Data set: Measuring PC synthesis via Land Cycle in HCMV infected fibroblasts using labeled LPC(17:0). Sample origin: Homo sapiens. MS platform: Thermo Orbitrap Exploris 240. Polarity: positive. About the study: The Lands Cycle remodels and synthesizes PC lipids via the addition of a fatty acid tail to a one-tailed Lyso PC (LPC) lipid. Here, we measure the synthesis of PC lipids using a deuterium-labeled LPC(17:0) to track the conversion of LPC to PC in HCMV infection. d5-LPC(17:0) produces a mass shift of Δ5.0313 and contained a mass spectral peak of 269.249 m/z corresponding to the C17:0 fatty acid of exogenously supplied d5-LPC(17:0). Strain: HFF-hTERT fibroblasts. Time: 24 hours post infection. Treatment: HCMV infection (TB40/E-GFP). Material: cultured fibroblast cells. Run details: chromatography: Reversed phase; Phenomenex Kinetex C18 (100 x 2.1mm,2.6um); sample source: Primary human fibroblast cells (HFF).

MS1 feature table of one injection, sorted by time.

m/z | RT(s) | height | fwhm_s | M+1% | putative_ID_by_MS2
828.551 | 423 | 1.2e6 | 6 | 62 |
906.606 | 424 | 2.8e7 | 4 | 50 | PI 38:3, C47H85O13P [M+NH4]+
629.550 | 424 | 9.7e6 | 4 | 46 |
889.580 | 424 | 8.2e6 | 4 | 59 |
518.493 | 424 | 5.7e6 | 4 | 47 | C34H64NO2+
882.606 | 425 | 6.8e6 | 4 | 50 |
788.544 | 425 | 4.6e6 | 18 | 42 | PS 36:2, C42H78NO10P [M+H]+
836.543 | 425 | 4.2e6 | 20 | 53 | PS 40:6, C46H78NO10P [M+H]+
605.550 | 425 | 3.8e6 | 4 | 52 | C39H73O4+
838.559 | 425 | 3.7e6 | 9 | 51 |
865.579 | 425 | 3.2e6 | 4 | 42 | C45H85O13P [M+H]+
536.504 | 425 | 3.0e6 | 8 | 48 |
1466.911 | 425 | 2.5e6 | 3 | 68 |
1483.935 | 425 | 2.2e6 | 3 | 59 |
776.544 | 425 | 2.1e6 | 9 | 43 | PS 35:1, C41H78NO10P [M+H]+
795.573 | 425 | 1.8e6 | 10 | - |
1490.116 | 425 | 1.5e6 | 5 | 97 |
888.566 | 425 | 8.1e5 | 6 | - |
806.569 | 425 | 5.5e7 | 6 | 49 | PC 38:6, C46H80NO8P [M+H]+
758.569 | 426 | 4.2e8 | 10 | 48 |
720.554 | 426 | 6.5e7 | 7 | 41 |
764.522 | 426 | 2.5e7 | 5 | 53 |
716.522 | 426 | 1.9e7 | 7 | 50 | C39H75NO8P+
1237.813 | 426 | 3.5e6 | 6 | 89 |
786.504 | 426 | 1.8e6 | 4 | 54 | C43H74NNaO8P+
762.580 | 426 | 1.5e6 | 8 | - |
738.504 | 426 | 1.4e6 | 8 | 61 |
512.504 | 426 | 9.7e5 | 4 | - |
714.542 | 426 | 8.1e5 | 12 | - |
369.352 | 427 | 1.3e6 | 6 | - |
376.212 | 427 | 1.0e6 | 8 | - |
1259.796 | 427 | 9.3e5 | 5 | - |
932.622 | 428 | 2.0e6 | 7 | 57 | PI 40:4, C49H87O13P [M+NH4]+
842.626 | 428 | 9.0e5 | 5 | - |
782.569 | 429 | 1.3e8 | 7 | 51 |
435.326 | 429 | 5.4e7 | 4 | 33 |
740.522 | 429 | 2.4e7 | 4 | 46 | C41H75NO8P+
722.512 | 429 | 1.6e7 | 4 | 45 | C41H73NO7P+
761.578 | 429 | 1.1e7 | 10 | - |
764.558 | 429 | 1.7e6 | 6 | 56 |
744.494 | 429 | 1.2e6 | 5 | 60 |
554.514 | 429 | 9.4e5 | 3 | - |
436.269 | 429 | 9.1e5 | 22 | - |
1263.830 | 429 | 2.4e7 | 4 | 75 |
814.559 | 429 | 7.3e6 | 9 | 54 |
690.543 | 429 | 4.5e6 | 7 | 44 |
1285.812 | 429 | 4.1e6 | 4 | 51 |
804.551 | 429 | 3.4e6 | 6 | 52 |
1280.858 | 429 | 1.9e6 | 4 | 59 |
762.503 | 429 | 1.5e6 | 5 | 71 |
780.551 | 430 | 1.1e7 | 12 | 46 | C42H80NO8P [M+Na]+
266.284 | 430 | 8.3e5 | 6 | - |
908.622 | 431 | 3.5e6 | 6 | 51 | PI 38:2, C47H87O13P [M+NH4]+
506.493 | 431 | 3.0e6 | 4 | 43 | C33H65NO3 [M+H-H2O]+
920.621 | 431 | 1.9e6 | 5 | - | PI 39:3, C48H87O13P [M+NH4]+
524.503 | 431 | 1.5e6 | 4 | 45 |
631.566 | 431 | 1.3e6 | 6 | 43 |
891.596 | 431 | 1.0e6 | 5 | 49 |
770.569 | 432 | 6.8e6 | 16 | 50 | C43H81NO8P+
832.585 | 433 | 2.3e7 | 7 | 51 | C48H82NO8P [M+H]+
790.537 | 433 | 7.6e6 | 5 | 53 |
719.606 | 433 | 3.1e6 | 6 | 47 | C40H83N2O6P [M+H]+
767.577 | 433 | 1.0e6 | 6 | - |
913.576 | 433 | 1.0e6 | 6 | 46 |
685.204 | 433 | 9.4e5 | 97 | - |
394.222 | 433 | 8.9e5 | 26 | - |
746.569 | 434 | 1.7e8 | 9 | 45 |
692.559 | 434 | 6.3e6 | 7 | 40 |
704.523 | 434 | 2.9e6 | 6 | 44 |
808.585 | 434 | 1.0e8 | 9 | 50 |
766.538 | 434 | 2.4e7 | 6 | 45 | C43H77NO8P+
731.606 | 435 | 4.0e7 | 6 | 45 |
830.567 | 435 | 2.8e6 | 9 | 56 |
788.519 | 436 | 2.6e6 | 7 | 54 |
536.165 | 436 | 4.2e6 | 4 | 48 |
753.588 | 436 | 2.0e6 | 7 | 30 | C41H83N2NaO6P+
812.542 | 437 | 5.8e6 | 11 | 50 |
674.512 | 438 | 2.0e6 | 7 | 44 |
840.575 | 438 | 1.7e6 | 10 | 61 |
784.585 | 439 | 1.3e8 | 14 | 52 |
790.559 | 439 | 2.9e7 | 11 | 43 |
716.559 | 439 | 8.8e6 | 8 | 48 | C40H78NO7P [M+H]+
796.585 | 439 | 8.7e6 | 10 | 52 |
742.538 | 439 | 4.6e6 | 9 | 49 |
820.584 | 439 | 2.2e6 | 6 | 53 |
834.525 | 439 | 1.4e6 | 9 | 46 |
736.528 | 439 | 9.6e5 | 4 | 37 |
835.604 | 440 | 8.5e6 | 9 | 27 |
730.538 | 440 | 4.5e6 | 6 | 37 | C40H77NO8P+
772.585 | 441 | 7.4e7 | 7 | 46 | C43H83NO8P+
794.626 | 441 | 5.8e6 | 5 | 51 |
792.562 | 441 | 3.9e6 | 10 | 49 |
692.523 | 441 | 2.0e6 | 5 | 46 | C37H75NO8P+
734.569 | 441 | 3.1e8 | 6 | 45 |
642.566 | 441 | 1.6e7 | 6 | 46 |
600.520 | 441 | 1.5e6 | 7 | 49 |
778.537 | 441 | 1.2e6 | 5 | - |
1106.756 | 441 | 1.0e6 | 5 | 47 |
1468.131 | 441 | 9.0e5 | 5 | 115 |
858.600 | 441 | 8.9e5 | 9 | - |
824.540 | 441 | 8.7e5 | 6 | - |
558.473 | 442 | 2.6e7 | 6 | 32 |
718.574 | 442 | 1.8e7 | 9 | 45 |
397.331 | 442 | 1.3e7 | 6 | 24 |
756.551 | 442 | 1.2e7 | 6 | 41 |
369.300 | 442 | 4.6e6 | 7 | 32 | C22H41O4+
563.428 | 442 | 3.2e6 | 6 | 32 |
628.551 | 442 | 2.8e6 | 5 | 48 |
425.362 | 442 | 1.2e6 | 7 | - |
1483.092 | 442 | 9.5e5 | 6 | - |
748.528 | 442 | 2.8e7 | 5 | 47 |
770.509 | 442 | 4.1e6 | 4 | 58 |
758.625 | 442 | 1.2e6 | 5 | - |
679.598 | 443 | 8.8e5 | 5 | - |
721.645 | 444 | 1.7e6 | 9 | 66 |
757.621 | 444 | 2.4e6 | 8 | - | C43H86N2O6P+
704.558 | 444 | 2.0e6 | 6 | 52 |
1531.089 | 444 | 9.3e5 | 2 | - |
766.574 | 445 | 8.2e6 | 7 | 54 |
1494.147 | 445 | 3.2e6 | 5 | 97 |
746.510 | 445 | 3.2e6 | 5 | 57 |
1508.097 | 445 | 2.5e6 | 7 | 102 |
720.581 | 445 | 2.0e6 | 9 | - |
700.528 | 445 | 2.0e6 | 9 | - |
934.638 | 445 | 1.5e6 | 4 | - |
264.268 | 445 | 1.0e6 | 4 | - |
639.640 | 445 | 2.4e6 | 6 | 43 |
560.501 | 445 | 2.3e6 | 6 | - |
1506.086 | 445 | 1.4e6 | 4 | 97 |
1448.048 | 445 | 1.1e6 | 3 | - |
724.527 | 446 | 4.8e7 | 5 | 46 |
538.519 | 446 | 1.6e7 | 4 | 39 | Cer 34:1;O2, C34H67NO3 [M+H]+
1320.079 | 446 | 2.4e6 | 5 | 118 |
520.509 | 447 | 3.8e7 | 4 | 38 | C34H66NO2+
1484.105 | 447 | 8.6e6 | 4 | 99 |
733.621 | 447 | 5.7e6 | 6 | - | C41H85N2O6P [M+H]+
772.078 | 447 | 2.8e6 | 6 | - |
706.574 | 447 | 2.5e6 | 8 | 50 |
742.574 | 447 | 2.4e6 | 11 | - |
743.543 | 447 | 2.3e6 | 5 | - |
502.498 | 447 | 1.9e6 | 4 | - |
1298.096 | 447 | 1.9e6 | 4 | 76 |
1543.149 | 447 | 1.5e6 | 5 | - |
1151.364 | 447 | 1.4e6 | 5 | 129 |
564.515 | 447 | 1.3e6 | 5 | - |
760.585 | 447 | 1.8e9 | 7 | 47 |
1520.162 | 447 | 3.9e7 | 4 | 92 |
1544.160 | 447 | 3.0e6 | 5 | 98 |
816.574 | 447 | 2.5e6 | 14 | 65 | PS 38:2, C44H82NO10P [M+H]+
1534.118 | 447 | 2.2e6 | 4 | 106 |
1132.771 | 447 | 2.1e6 | 6 | 65 | C60H110NO18+
577.518 | 447 | 1.8e6 | 5 | - |
1570.178 | 447 | 1.7e6 | 7 | 108 |
820.642 | 447 | 1.7e6 | 8 | 45 |
828.574 | 447 | 1.3e6 | 7 | - |
701.530 | 447 | 9.4e5 | 6 | - |
1307.086 | 447 | 8.1e5 | 4 | - |
718.538 | 448 | 6.4e7 | 5 | 43 |
782.567 | 448 | 3.1e7 | 8 | 49 | C42H82NNaO8P+
774.543 | 448 | 1.5e7 | 5 | 51 | C45H77NO7P+
768.589 | 448 | 9.2e6 | 8 | 52 |
1478.115 | 448 | 8.9e6 | 4 | 94 |
763.626 | 448 | 3.8e6 | 4 | - |
740.520 | 448 | 3.7e6 | 5 | 45 |
822.601 | 448 | 2.7e6 | 8 | 55 | C47H85NO8P+
1500.095 | 448 | 2.1e6 | 3 | 75 |
1442.058 | 448 | 1.8e6 | 3 | 86 |
1436.070 | 448 | 1.7e6 | 4 | 65 |
1162.856 | 448 | 1.6e6 | 5 | 70 |
798.540 | 448 | 1.6e6 | 7 | 55 |
1468.924 | 448 | 1.6e6 | 3 | - |
578.522 | 448 | 1.4e6 | 2 | - |
850.554 | 448 | 1.4e6 | 10 | - |
1550.135 | 448 | 9.8e5 | 5 | - |
744.590 | 448 | 7.5e6 | 9 | 45 |
771.576 | 448 | 3.1e6 | 6 | - |
804.622 | 448 | 2.0e6 | 7 | 35 |
783.637 | 448 | 1.5e6 | 9 | - |
730.574 | 448 | 1.2e6 | 12 | - |
743.578 | 448 | 1.1e6 | 12 | - |
663.453 | 449 | 9.0e6 | 5 | 56 |
680.480 | 449 | 3.3e6 | 4 | 39 |
783.068 | 449 | 1.8e6 | 7 | - |
748.585 | 450 | 1.9e7 | 13 | 49 | C41H83NO8P+
764.572 | 450 | 2.9e6 | 4 | 57 |
1532.099 | 450 | 1.2e6 | 3 | - |
792.590 | 450 | 4.8e6 | 11 | 59 | PC O-38:6, C46H82NO7P [M+H]+
1510.120 | 450 | 4.3e6 | 4 | 111 |
750.543 | 451 | 3.9e7 | 5 | 48 | C43H77NO7P+
707.542 | 451 | 8.6e5 | 4 | - |
1546.179 | 451 | 8.6e6 | 4 | 89 |
818.606 | 451 | 4.0e6 | 7 | 61 |
772.525 | 451 | 2.4e6 | 6 | 73 |
1337.866 | 452 | 3.7e6 | 4 | 75 |
1504.131 | 452 | 3.2e6 | 5 | 79 |
1536.136 | 452 | 2.8e6 | 5 | 108 |
1287.828 | 452 | 2.1e6 | 4 | 65 |
565.566 | 452 | 1.4e6 | 5 | - |
1354.896 | 452 | 1.4e6 | 4 | 81 |
1528.129 | 452 | 1.2e6 | 7 | - |
